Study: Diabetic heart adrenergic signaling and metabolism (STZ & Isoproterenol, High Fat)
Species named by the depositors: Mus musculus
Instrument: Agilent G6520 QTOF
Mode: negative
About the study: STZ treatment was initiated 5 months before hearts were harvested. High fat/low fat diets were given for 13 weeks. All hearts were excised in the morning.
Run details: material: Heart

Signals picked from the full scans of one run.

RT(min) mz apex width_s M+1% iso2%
33.33 367.244 1.4e3 65 - -
33.33 193.055 1.1e3 81 - -
33.33 259.922 9.6e2 43 - -
33.34 176.902 1.3e3 8 - -
33.34 711.946 8.2e2 17 - -
33.34 430.979 8.1e2 40 - -
33.36 120.039 8.4e2 42 - -
33.36 291.097 7.0e2 28 - -
33.37 314.909 1.0e3 13 - -
33.39 263.009 1.4e3 39 - -
33.39 174.957 9.0e2 21 - -
33.39 327.032 8.4e2 24 - -
33.39 318.882 7.7e2 41 - -
33.41 259.926 8.7e2 11 - -
33.41 230.920 7.3e2 11 - -
33.41 318.150 7.1e2 46 - -
33.42 235.001 9.2e2 83 - -
33.44 636.213 8.8e2 57 - -
33.47 287.912 9.4e2 5 - -
33.47 422.233 8.5e2 6 - -
33.47 966.004 7.7e2 24 - -
33.49 273.884 7.0e2 63 - -
33.51 465.135 1.4e3 11 - -
33.51 132.870 7.8e2 23 - -
33.52 637.210 1.0e3 134 43 -
33.56 329.289 1.3e3 129 - -
33.56 314.908 9.5e2 29 - -
33.56 256.239 7.3e2 88 - -
33.59 274.053 1.3e3 45 - -
33.61 600.236 7.9e2 34 - -
33.64 330.926 1.0e3 16 - -
33.64 260.921 8.0e2 51 - -
33.66 465.129 1.6e3 28 - -
33.66 332.919 7.4e2 10 - -
33.67 227.203 7.9e2 49 - -
33.67 176.983 7.3e2 25 - -
33.67 711.942 7.1e2 25 - -
33.67 430.973 6.9e2 13 - -
33.69 196.906 1.2e3 21 - -
33.69 332.269 1.1e3 11 - -
33.69 444.133 9.6e2 46 - -
33.74 257.924 1.2e3 12 - -
33.77 173.959 8.8e2 38 - -
33.77 212.083 8.7e2 25 - -
33.77 519.113 8.4e2 34 - -
33.79 276.934 7.2e2 64 - -
33.81 214.914 7.7e2 17 - -
33.82 263.011 1.1e3 8 - -
33.82 316.883 1.0e3 53 - -
33.84 176.901 1.1e3 5 - -
33.87 339.035 7.9e2 29 - -
33.87 380.977 7.8e2 20 - -
33.89 291.102 9.4e2 14 - -
33.91 265.149 1.0e3 28 - -
33.91 327.033 8.0e2 14 - -
33.91 195.813 7.9e2 74 - -
33.91 265.028 7.7e2 56 - -
33.92 465.132 1.4e3 11 - -
33.92 263.007 1.2e3 9 - -
33.92 313.910 6.9e2 9 - -
33.97 330.978 8.2e2 11 - -
33.97 290.062 7.2e2 14 - -
33.99 636.215 9.9e2 58 - -
33.99 157.125 7.2e2 35 - -
33.99 430.980 6.8e2 26 - -
34.02 367.243 1.1e3 17 - -
34.02 291.099 8.4e2 13 - -
34.04 292.892 7.6e2 45 - -
34.04 318.882 7.1e2 19 - -
34.05 120.038 8.3e2 35 - -
34.07 263.012 1.1e3 8 - -
34.07 134.973 6.8e2 35 - -
34.09 259.925 1.0e3 26 - -
34.10 330.921 1.0e3 36 - -
34.12 345.090 1.2e3 107 - -
34.14 249.038 1.3e3 18 - -
34.14 196.904 1.1e3 17 - -
34.14 711.943 7.6e2 21 - -
34.14 141.019 7.5e2 9 - -
34.19 209.070 9.0e2 33 - -
34.19 329.097 8.1e2 24 - -
34.22 330.973 8.0e2 8 - -
34.22 173.961 7.1e2 10 - -
34.24 422.227 8.5e2 9 - -
34.25 288.914 1.1e3 4 - -
34.27 637.207 8.7e2 13 - -
34.29 329.293 9.3e2 16 - -
34.30 265.152 7.4e2 10 - -
34.32 314.905 8.9e2 22 - -
34.34 195.908 1.4e3 44 - -
34.34 193.059 8.7e2 20 - -
34.34 291.101 8.3e2 9 - -
34.34 290.066 8.1e2 11 - -
34.34 332.918 6.9e2 36 - -
34.35 141.018 9.5e2 30 - -
34.37 330.921 1.2e3 7 - -
34.39 465.136 1.2e3 10 - -
34.40 984.993 7.2e2 8 - -
34.45 233.924 1.1e3 9 - -
34.47 339.038 7.2e2 8 - -
34.50 330.922 1.3e3 31 - -
34.52 235.001 7.5e2 16 - -
34.54 288.911 1.4e3 32 - -
34.54 711.938 6.9e2 5 - -
34.57 292.889 6.8e2 19 - -
34.59 232.999 1.5e3 7 - -
34.63 257.926 1.3e3 26 - -
34.68 249.037 1.3e3 11 - -
34.70 316.883 9.7e2 52 - -
34.70 265.033 7.8e2 5 - -
34.73 265.148 1.1e3 17 - -
34.75 263.010 1.2e3 27 - -
34.78 290.066 7.3e2 7 - -
34.80 248.975 1.5e3 121 - -
34.80 196.907 9.7e2 12 - -
34.85 192.071 7.5e2 62 - -
34.88 230.991 6.9e2 10 - -
